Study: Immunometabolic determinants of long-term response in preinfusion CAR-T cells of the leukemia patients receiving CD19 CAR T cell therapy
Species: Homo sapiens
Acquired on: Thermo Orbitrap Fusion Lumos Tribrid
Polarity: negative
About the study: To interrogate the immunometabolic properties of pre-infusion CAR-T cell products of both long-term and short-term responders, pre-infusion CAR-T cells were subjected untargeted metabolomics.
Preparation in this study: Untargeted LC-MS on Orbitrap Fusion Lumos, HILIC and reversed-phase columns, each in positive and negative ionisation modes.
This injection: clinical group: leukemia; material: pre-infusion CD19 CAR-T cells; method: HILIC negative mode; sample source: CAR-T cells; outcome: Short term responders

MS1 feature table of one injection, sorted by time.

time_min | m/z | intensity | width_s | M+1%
8.10 | 372.8657 | 7.9e4 | 52 | 18
8.10 | 394.9048 | 7.7e4 | 48 | 33
8.10 | 392.8507 | 6.1e4 | 57 | -
8.10 | 306.0400 | 3.5e4 | 2 | -
8.11 | 124.1219 | 2.7e5 | 3 | -
8.11 | 96.9696 | 1.9e5 | 24 | -
8.11 | 258.9577 | 1.1e5 | 69 | -
8.11 | 364.8890 | 8.0e4 | 38 | -
8.11 | 350.0752 | 2.6e4 | 25 | -
8.12 | 312.8989 | 1.2e5 | 60 | -
8.12 | 197.9941 | 8.2e4 | 74 | -
8.12 | 255.9606 | 4.7e4 | 38 | -
8.12 | 436.8578 | 2.9e4 | 39 | -
8.13 | 316.9818 | 1.0e5 | 64 | -
8.13 | 178.9837 | 8.0e4 | 77 | -
8.13 | 154.9656 | 6.4e4 | 4 | -
8.13 | 253.0862 | 5.7e4 | 10 | -
8.13 | 294.9424 | 4.6e4 | 59 | -
8.13 | 141.0231 | 2.7e4 | 4 | -
8.14 | 280.9972 | 8.1e4 | 60 | -
8.14 | 255.0750 | 4.2e4 | 8 | -
8.15 | 391.9082 | 5.4e4 | 47 | -
8.15 | 289.9083 | 3.3e4 | 39 | -
8.15 | 352.8575 | 2.7e4 | 28 | -
8.15 | 572.8052 | 2.6e4 | 31 | -
8.15 | 316.9261 | 9.1e4 | 59 | -
8.15 | 431.8350 | 2.5e4 | 26 | -
8.16 | 202.0896 | 2.8e5 | 15 | -
8.16 | 124.1219 | 2.7e5 | 4 | -
8.16 | 121.0444 | 2.7e5 | 63 | -
8.17 | 270.8984 | 2.8e4 | 33 | -
8.17 | 317.1202 | 2.8e4 | 6 | -
8.17 | 295.9200 | 2.6e4 | 47 | -
8.18 | 198.9913 | 6.1e4 | 75 | -
8.18 | 336.9353 | 5.2e4 | 59 | -
8.18 | 195.0888 | 4.0e4 | 9 | -
8.18 | 330.9560 | 2.9e4 | 50 | -
8.19 | 128.0353 | 2.3e5 | 27 | -
8.19 | 293.9454 | 5.8e4 | 57 | -
8.19 | 172.9650 | 3.7e4 | 13 | -
8.19 | 398.1200 | 3.5e4 | 7 | -
8.19 | 178.2905 | 3.0e4 | 5 | -
8.20 | 316.1165 | 2.2e5 | 7 | -
8.20 | 91.0302 | 1.4e5 | 11 | -
8.20 | 346.8785 | 3.8e4 | 36 | -
8.20 | 228.0680 | 3.1e4 | 6 | -
8.20 | 355.0880 | 2.6e4 | 11 | -
8.21 | 133.0142 | 1.9e5 | 8 | -
8.21 | 202.0459 | 4.2e4 | 4 | -
8.22 | 124.1219 | 2.5e5 | 5 | -
8.22 | 457.1675 | 9.6e4 | 5 | 25
8.22 | 202.0581 | 9.1e4 | 9 | -
8.22 | 189.0404 | 8.0e4 | 6 | -
8.22 | 397.0043 | 7.4e4 | 5 | -
8.22 | 202.0484 | 6.0e4 | 7 | -
8.22 | 268.9011 | 5.9e4 | 64 | -
8.22 | 201.6865 | 5.8e4 | 5 | -
8.22 | 366.8861 | 4.5e4 | 25 | -
8.22 | 376.8920 | 4.1e4 | 58 | -
8.22 | 319.0270 | 2.9e5 | 6 | 10
8.22 | 313.1129 | 1.5e5 | 5 | -
8.22 | 309.0680 | 4.8e4 | 6 | -
8.22 | 378.9938 | 3.5e4 | 5 | -
8.22 | 265.0205 | 3.4e4 | 7 | -
8.23 | 127.0513 | 2.8e5 | 6 | -
8.23 | 128.0353 | 2.7e5 | 7 | 8
8.23 | 214.0484 | 1.6e5 | 8 | -
8.23 | 287.9114 | 9.0e4 | 46 | -
8.23 | 230.0394 | 3.8e4 | 6 | -
8.24 | 203.0199 | 5.6e4 | 6 | -
8.24 | 400.9758 | 4.8e4 | 6 | -
8.27 | 96.9696 | 2.6e5 | 10 | -
8.27 | 202.0281 | 2.9e4 | 4 | -
8.28 | 272.0862 | 1.0e5 | 5 | -
8.29 | 416.1412 | 5.5e4 | 5 | -
8.29 | 161.9939 | 4.2e4 | 6 | -
8.29 | 320.0472 | 3.9e4 | 6 | -
8.30 | 74.0247 | 2.2e5 | 7 | -
8.30 | 231.0597 | 1.6e5 | 4 | -
8.30 | 355.9779 | 1.1e5 | 6 | 18
8.30 | 257.0278 | 7.9e4 | 4 | -
8.30 | 274.8802 | 4.9e4 | 63 | -
8.30 | 359.9489 | 3.9e4 | 6 | -
8.30 | 202.1148 | 3.4e4 | 23 | -
8.30 | 279.9972 | 3.4e4 | 9 | -
8.30 | 232.9352 | 3.2e4 | 5 | -
8.30 | 199.0230 | 3.1e4 | 12 | -
8.30 | 182.0126 | 2.6e4 | 3 | -
8.31 | 186.0384 | 2.4e5 | 5 | -
8.31 | 313.9309 | 2.4e5 | 56 | -
8.31 | 337.9669 | 5.9e4 | 4 | -
8.31 | 412.8249 | 4.3e4 | 51 | -
8.31 | 189.0128 | 4.1e4 | 4 | -
8.31 | 508.8126 | 3.2e4 | 38 | -
8.31 | 299.9823 | 2.7e4 | 3 | -
8.31 | 223.9941 | 2.6e4 | 3 | -
8.32 | 232.9747 | 8.6e4 | 3 | -
8.32 | 201.6858 | 7.5e4 | 10 | -
8.33 | 133.0142 | 1.9e5 | 6 | -
8.34 | 141.0236 | 3.0e4 | 5 | -
8.34 | 284.0986 | 7.6e4 | 4 | -
8.34 | 138.0421 | 4.3e4 | 7 | -
8.35 | 152.9863 | 5.2e4 | 9 | -
8.35 | 172.9645 | 3.7e4 | 3 | -
8.35 | 221.0665 | 3.5e4 | 13 | -
8.36 | 124.1219 | 2.4e5 | 5 | -
8.36 | 242.0515 | 6.5e4 | 5 | -
8.36 | 172.9657 | 3.2e4 | 11 | -
8.37 | 161.0091 | 5.0e4 | 4 | -
8.37 | 188.0563 | 4.1e4 | 7 | -
8.38 | 133.0142 | 2.9e5 | 4 | -
8.38 | 87.0088 | 2.8e5 | 76 | -
8.38 | 114.0197 | 1.5e5 | 120 | -
8.38 | 113.0357 | 1.3e5 | 7 | -
8.38 | 202.0582 | 1.0e5 | 2 | -
8.38 | 221.0122 | 8.7e4 | 5 | -
8.38 | 125.0244 | 5.4e4 | 6 | -
8.38 | 162.0155 | 4.4e4 | 4 | -
8.38 | 97.0295 | 3.5e4 | 24 | -
8.38 | 159.0299 | 3.4e4 | 12 | -
8.39 | 213.0491 | 7.6e4 | 7 | -
8.39 | 308.0986 | 4.3e4 | 9 | -
8.39 | 225.0615 | 3.4e4 | 5 | -
8.39 | 277.0329 | 2.8e4 | 6 | -
8.40 | 296.0515 | 5.7e4 | 6 | -
8.40 | 305.0115 | 4.3e4 | 6 | -
8.41 | 116.0254 | 2.0e5 | 25 | -
8.41 | 377.0855 | 5.6e4 | 14 | -
8.43 | 174.0884 | 8.3e4 | 5 | -
8.43 | 131.0826 | 7.1e4 | 6 | -
8.43 | 214.9134 | 3.2e4 | 60 | -
8.46 | 88.0040 | 2.4e5 | 27 | -
8.46 | 309.0398 | 3.6e4 | 4 | -
8.47 | 72.9931 | 2.0e5 | 82 | -
8.47 | 129.0557 | 1.7e5 | 19 | -
8.47 | 371.8682 | 1.1e5 | 50 | -
8.47 | 139.0012 | 4.6e4 | 8 | -
8.47 | 215.0173 | 4.1e4 | 8 | -
8.47 | 295.8876 | 2.7e4 | 59 | -
8.47 | 246.9584 | 2.6e4 | 69 | -
8.48 | 288.9088 | 2.2e5 | 64 | -
8.48 | 294.8882 | 1.8e5 | 61 | -
8.48 | 141.0233 | 3.3e4 | 3 | -
8.48 | 250.9935 | 3.3e4 | 6 | -
8.49 | 124.1220 | 2.5e5 | 52 | -
8.49 | 168.9906 | 6.2e4 | 9 | -
8.49 | 202.0265 | 3.5e4 | 21 | -
8.49 | 196.9030 | 2.7e4 | 42 | -
8.50 | 174.9546 | 2.7e5 | 68 | -
8.50 | 175.0247 | 1.9e5 | 5 | -
8.50 | 131.0350 | 1.6e5 | 66 | -
8.50 | 257.9605 | 1.4e5 | 66 | -
8.50 | 99.0088 | 1.3e5 | 19 | -
8.50 | 257.0277 | 9.3e4 | 4 | -
8.50 | 375.8941 | 7.8e4 | 57 | -
8.50 | 234.9289 | 7.1e4 | 47 | -
8.50 | 237.9503 | 3.7e4 | 58 | -
8.50 | 355.0880 | 3.0e4 | 13 | -
8.50 | 136.9362 | 2.8e4 | 38 | -
8.50 | 236.9181 | 2.8e4 | 44 | -
8.50 | 279.0096 | 2.7e4 | 3 | -
8.50 | 172.9491 | 2.6e4 | 10 | -
8.50 | 87.0451 | 4.1e4 | 81 | -
8.51 | 201.0772 | 3.3e4 | 65 | -
8.53 | 121.0444 | 2.5e5 | 23 | -
8.53 | 115.0037 | 1.8e5 | 6 | -
8.53 | 91.0301 | 1.3e5 | 6 | -
8.53 | 202.4732 | 1.0e5 | 3 | -
8.53 | 288.9687 | 4.6e4 | 4 | -
8.53 | 532.0440 | 3.4e4 | 7 | -
8.53 | 215.0922 | 3.3e4 | 61 | -
8.53 | 141.0557 | 2.8e4 | 93 | -
8.53 | 175.0614 | 2.6e4 | 15 | -
8.54 | 88.0040 | 2.5e5 | 8 | -
8.54 | 145.0506 | 1.1e5 | 94 | -
8.54 | 450.0408 | 7.8e4 | 7 | -
8.54 | 130.9573 | 5.0e4 | 21 | -
8.54 | 336.8984 | 4.8e4 | 20 | -
8.54 | 138.9707 | 4.1e4 | 4 | -
8.54 | 231.0877 | 2.7e4 | 38 | -
8.55 | 116.9285 | 2.0e5 | 87 | -
8.55 | 121.0295 | 2.0e5 | 57 | -
8.55 | 368.0375 | 1.2e5 | 6 | -
8.55 | 424.0333 | 8.9e4 | 6 | -
8.55 | 510.0617 | 6.1e4 | 5 | -
8.55 | 444.0325 | 5.4e4 | 6 | -
8.55 | 89.8135 | 4.0e4 | 4 | -
8.55 | 502.0106 | 3.6e4 | 6 | -
8.55 | 127.0765 | 3.6e4 | 37 | -
8.55 | 406.0226 | 2.7e4 | 4 | -
8.56 | 466.0144 | 1.3e5 | 6 | -
8.56 | 263.9396 | 1.2e5 | 52 | -
8.56 | 487.9962 | 4.6e4 | 6 | -
8.56 | 117.9287 | 3.0e4 | 76 | -
8.56 | 353.0536 | 2.8e4 | 7 | -
8.56 | 126.0310 | 2.6e4 | 34 | -
8.57 | 202.0515 | 8.7e4 | 4 | -
8.57 | 331.0718 | 7.6e4 | 4 | -
8.57 | 136.9912 | 5.8e4 | 81 | -
8.57 | 187.0725 | 4.6e4 | 7 | -
8.57 | 548.0172 | 3.1e4 | 7 | -
8.57 | 220.9709 | 2.7e4 | 18 | -
8.57 | 171.0062 | 2.7e4 | 7 | -
8.58 | 172.9661 | 4.0e4 | 10 | -
8.58 | 273.8909 | 3.6e4 | 16 | -
8.58 | 156.0051 | 2.9e4 | 41 | -
8.59 | 195.0509 | 1.7e5 | 15 | 10
8.59 | 166.9837 | 6.7e4 | 25 | -
8.60 | 334.8729 | 1.3e5 | 15 | 24
8.60 | 306.0764 | 6.6e4 | 8 | -
8.60 | 173.0090 | 6.1e4 | 7 | -
8.60 | 118.0299 | 5.8e4 | 115 | -
8.60 | 153.9911 | 5.5e4 | 9 | -
8.60 | 242.1761 | 5.1e4 | 74 | -
8.60 | 199.0231 | 4.6e4 | 23 | -
8.60 | 202.1159 | 3.3e4 | 7 | -
8.60 | 157.0255 | 3.0e4 | 88 | -
8.60 | 208.9838 | 3.0e4 | 95 | -
8.60 | 126.9050 | 3.0e4 | 101 | -
8.60 | 175.0722 | 2.7e4 | 11 | -
8.61 | 217.0028 | 2.5e5 | 37 | -
8.61 | 338.8984 | 8.6e4 | 17 | -
8.61 | 260.9755 | 7.4e4 | 18 | -
8.61 | 274.9061 | 6.2e4 | 16 | -
8.61 | 156.0013 | 5.6e4 | 77 | -
8.61 | 278.9315 | 4.4e4 | 17 | -
8.61 | 243.0618 | 3.2e4 | 5 | -
8.61 | 288.8987 | 3.0e4 | 19 | -
8.61 | 334.9272 | 2.7e4 | 12 | -
8.61 | 298.8768 | 2.6e4 | 7 | -
8.61 | 73.0294 | 2.7e5 | 5 | -
8.61 | 241.0230 | 3.2e4 | 4 | -
8.61 | 260.8923 | 3.1e4 | 15 | -
8.62 | 256.8955 | 6.5e4 | 16 | -
8.62 | 200.9549 | 2.9e4 | 20 | -
8.63 | 233.9784 | 6.4e4 | 50 | -
8.63 | 394.8396 | 4.9e4 | 17 | -
8.64 | 76.9700 | 8.6e4 | 98 | -
8.64 | 358.9092 | 4.4e4 | 12 | -
8.64 | 202.0378 | 3.7e4 | 8 | -
8.64 | 244.9606 | 2.9e4 | 31 | -
8.65 | 147.0299 | 9.8e4 | 35 | -
8.65 | 173.0454 | 4.9e4 | 27 | -
8.65 | 416.8761 | 4.8e4 | 16 | -
8.65 | 117.0230 | 4.2e4 | 7 | -
8.65 | 464.9692 | 3.3e4 | 4 | -
8.65 | 186.0774 | 2.7e4 | 27 | -
8.66 | 345.0105 | 1.7e5 | 5 | -
8.66 | 427.0135 | 7.6e4 | 6 | -
8.66 | 282.9576 | 7.1e4 | 12 | -
8.66 | 405.0318 | 4.1e4 | 6 | -
8.66 | 442.9873 | 4.0e4 | 5 | -
8.66 | 401.0056 | 3.3e4 | 5 | -
8.66 | 110.0360 | 2.7e4 | 98 | -
8.67 | 214.9682 | 5.1e4 | 58 | -
8.67 | 160.0614 | 3.3e4 | 7 | -
8.68 | 165.0193 | 9.5e4 | 59 | -
8.68 | 399.1442 | 3.4e4 | 7 | -
8.68 | 141.0231 | 3.2e4 | 4 | -
8.68 | 299.0066 | 3.2e4 | 24 | -
8.68 | 147.0119 | 3.0e4 | 29 | -
8.68 | 204.0869 | 3.1e4 | 6 | -
8.69 | 116.0254 | 2.0e5 | 12 | -
8.69 | 209.9339 | 1.2e5 | 65 | -
8.69 | 155.9469 | 9.1e4 | 62 | -
8.69 | 174.9621 | 5.7e4 | 48 | -
8.69 | 299.0296 | 3.8e4 | 12 | -
8.69 | 295.0045 | 3.3e4 | 11 | -
8.69 | 146.9659 | 2.7e4 | 6 | -
8.70 | 234.9757 | 2.6e5 | 23 | -
8.70 | 236.9711 | 9.5e4 | 19 | -
8.70 | 201.0259 | 7.4e4 | 26 | -
8.70 | 286.8980 | 3.9e4 | 28 | -
8.70 | 212.9279 | 3.9e4 | 45 | -
8.70 | 314.9794 | 3.8e4 | 25 | -
8.70 | 105.0193 | 3.8e4 | 45 | -
8.70 | 217.0262 | 3.5e4 | 7 | -
8.70 | 172.9666 | 3.4e4 | 3 | -
8.70 | 267.0721 | 3.2e4 | 7 | -
8.70 | 213.0013 | 3.0e4 | 31 | -
8.70 | 516.8102 | 3.0e4 | 6 | -
8.70 | 304.9279 | 2.8e4 | 28 | -
8.70 | 193.0358 | 2.7e4 | 8 | -
8.71 | 121.0445 | 2.3e5 | 62 | -
8.71 | 156.9978 | 8.2e4 | 54 | -
8.71 | 211.9308 | 5.1e4 | 44 | -
8.71 | 224.9891 | 4.9e4 | 25 | -
8.71 | 235.9208 | 3.9e4 | 47 | -
8.72 | 72.9931 | 1.6e5 | 7 | -
8.72 | 268.9420 | 1.1e5 | 23 | -
8.72 | 231.9782 | 4.8e4 | 18 | -
8.73 | 111.0200 | 3.1e5 | 71 | -
8.73 | 250.0307 | 2.1e5 | 2 | -
8.73 | 232.9750 | 2.1e5 | 17 | -
8.73 | 228.0489 | 1.4e5 | 2 | -
8.73 | 132.0302 | 4.7e4 | 11 | -
8.73 | 369.0218 | 4.1e4 | 3 | -
8.73 | 263.9496 | 2.8e4 | 3 | -
8.74 | 138.9706 | 2.0e5 | 2 | -
8.74 | 266.0046 | 1.8e5 | 3 | -
8.74 | 287.9864 | 1.3e5 | 2 | -
8.74 | 298.9313 | 1.2e5 | 4 | -
8.74 | 357.1039 | 7.4e4 | 8 | -
8.74 | 376.8545 | 5.2e4 | 3 | -
8.74 | 328.0585 | 4.2e4 | 5 | -
8.74 | 120.9714 | 3.8e4 | 3 | -
8.74 | 311.1685 | 3.0e4 | 33 | -
8.75 | 198.9838 | 2.6e5 | 3 | -
8.75 | 456.8462 | 1.8e5 | 2 | -
8.75 | 276.8950 | 1.3e5 | 3 | -
8.75 | 175.9465 | 1.2e5 | 2 | -
8.75 | 265.9287 | 1.0e5 | 2 | -
8.75 | 312.8909 | 8.0e4 | 2 | -
8.75 | 210.9101 | 6.9e4 | 3 | -
8.75 | 421.0057 | 6.3e4 | 2 | -
8.75 | 300.9318 | 3.2e4 | 11 | -
8.76 | 296.8694 | 2.1e5 | 2 | -
8.76 | 116.0255 | 2.1e5 | 4 | -
8.76 | 318.8766 | 1.8e5 | 3 | -
8.76 | 100.0040 | 1.6e5 | 261 | -
8.76 | 96.9604 | 1.5e5 | 3 | -
8.76 | 356.8617 | 1.2e5 | 3 | -
8.76 | 202.4718 | 9.5e4 | 8 | -
8.76 | 338.9163 | 5.6e4 | 4 | -
8.76 | 445.0166 | 5.0e4 | 3 | -
8.76 | 156.9364 | 4.6e4 | 3 | -
8.76 | 444.0327 | 3.6e4 | 6 | -
8.76 | 259.0223 | 3.5e4 | 4 | -
8.76 | 300.8658 | 2.8e4 | 5 | -
8.77 | 115.0401 | 2.5e5 | 89 | -
8.77 | 201.6845 | 1.3e5 | 3 | -
8.77 | 202.1056 | 1.2e5 | 3 | -
8.77 | 202.0368 | 1.1e5 | 10 | -
8.77 | 202.0504 | 1.0e5 | 6 | -
8.77 | 96.9644 | 9.3e4 | 9 | -
8.77 | 474.8127 | 8.8e4 | 16 | -
8.77 | 89.8136 | 6.2e4 | 4 | -
8.77 | 237.9022 | 5.9e4 | 4 | -
8.77 | 352.8902 | 5.8e4 | 2 | -
8.77 | 79.9573 | 5.8e4 | 4 | -
8.77 | 432.8566 | 5.7e4 | 13 | -
8.77 | 330.8798 | 5.0e4 | 17 | -
8.77 | 728.7965 | 4.8e4 | 3 | -
8.77 | 199.0361 | 4.3e4 | 16 | -
8.77 | 266.9676 | 3.0e4 | 8 | -
8.77 | 133.0021 | 3.0e4 | 6 | -
8.77 | 163.0403 | 2.8e4 | 5 | -
8.77 | 118.9987 | 2.7e4 | 23 | -
8.78 | 510.8591 | 2.4e5 | 13 | -
8.78 | 210.9624 | 1.8e5 | 13 | -
8.78 | 202.0550 | 1.7e5 | 8 | -
8.78 | 296.8947 | 1.4e5 | 17 | -
8.78 | 178.2935 | 9.0e4 | 3 | -
8.78 | 608.8371 | 8.1e4 | 11 | -
8.78 | 404.0537 | 7.3e4 | 5 | -
8.78 | 554.7791 | 5.3e4 | 10 | -
8.78 | 186.9648 | 5.0e4 | 14 | -
8.78 | 140.9664 | 3.6e4 | 3 | -
8.78 | 195.9927 | 3.3e4 | 3 | -
8.78 | 183.1026 | 3.2e4 | 105 | -
8.79 | 178.9403 | 2.3e5 | 11 | -
8.79 | 415.8462 | 1.9e5 | 9 | -
8.79 | 294.9276 | 1.5e5 | 10 | -
8.79 | 88.9881 | 1.3e5 | 14 | -
8.79 | 513.8232 | 8.6e4 | 9 | -
8.79 | 260.9390 | 5.8e4 | 9 | -
8.79 | 398.8861 | 5.5e4 | 10 | -
8.79 | 177.9401 | 4.3e4 | 10 | -
8.79 | 561.7350 | 3.8e4 | 16 | -
8.79 | 280.8478 | 3.7e4 | 5 | -
8.79 | 194.5735 | 3.7e4 | 5 | -
8.80 | 229.0119 | 2.1e5 | 7 | -
8.80 | 488.8777 | 9.7e4 | 7 | -
8.80 | 376.9267 | 6.5e4 | 10 | -
8.80 | 272.0889 | 4.2e4 | 5 | -
8.80 | 132.9463 | 3.3e4 | 17 | -
8.80 | 202.9324 | 2.9e4 | 5 | -
8.81 | 326.9889 | 6.9e4 | 6 | -
8.82 | 201.9983 | 2.6e5 | 27 | -
8.82 | 91.0302 | 1.2e5 | 4 | -
8.82 | 197.8952 | 8.8e4 | 11 | -
8.82 | 116.9830 | 5.2e4 | 33 | -
8.82 | 194.9635 | 4.6e4 | 7 | -
8.82 | 586.8553 | 4.2e4 | 5 | -
8.83 | 610.8003 | 3.0e5 | 8 | 5
8.83 | 298.8585 | 1.9e5 | 8 | -
8.83 | 194.9363 | 1.7e5 | 13 | -
8.83 | 416.8494 | 9.1e4 | 7 | -
8.83 | 514.8241 | 8.8e4 | 7 | -
8.83 | 446.8202 | 7.7e4 | 17 | -
8.83 | 572.8805 | 2.6e4 | 4 | -
8.84 | 112.9993 | 2.4e5 | 2 | -
8.84 | 202.0451 | 1.2e5 | 3 | -
8.84 | 279.9494 | 3.6e4 | 8 | -
8.84 | 293.9281 | 3.6e4 | 8 | -
8.84 | 634.7468 | 3.5e4 | 7 | -
8.84 | 312.8228 | 3.3e4 | 8 | -
8.84 | 338.8510 | 2.6e4 | 5 | -
8.85 | 88.0041 | 2.1e5 | 7 | -
8.85 | 96.9779 | 3.5e4 | 5 | -
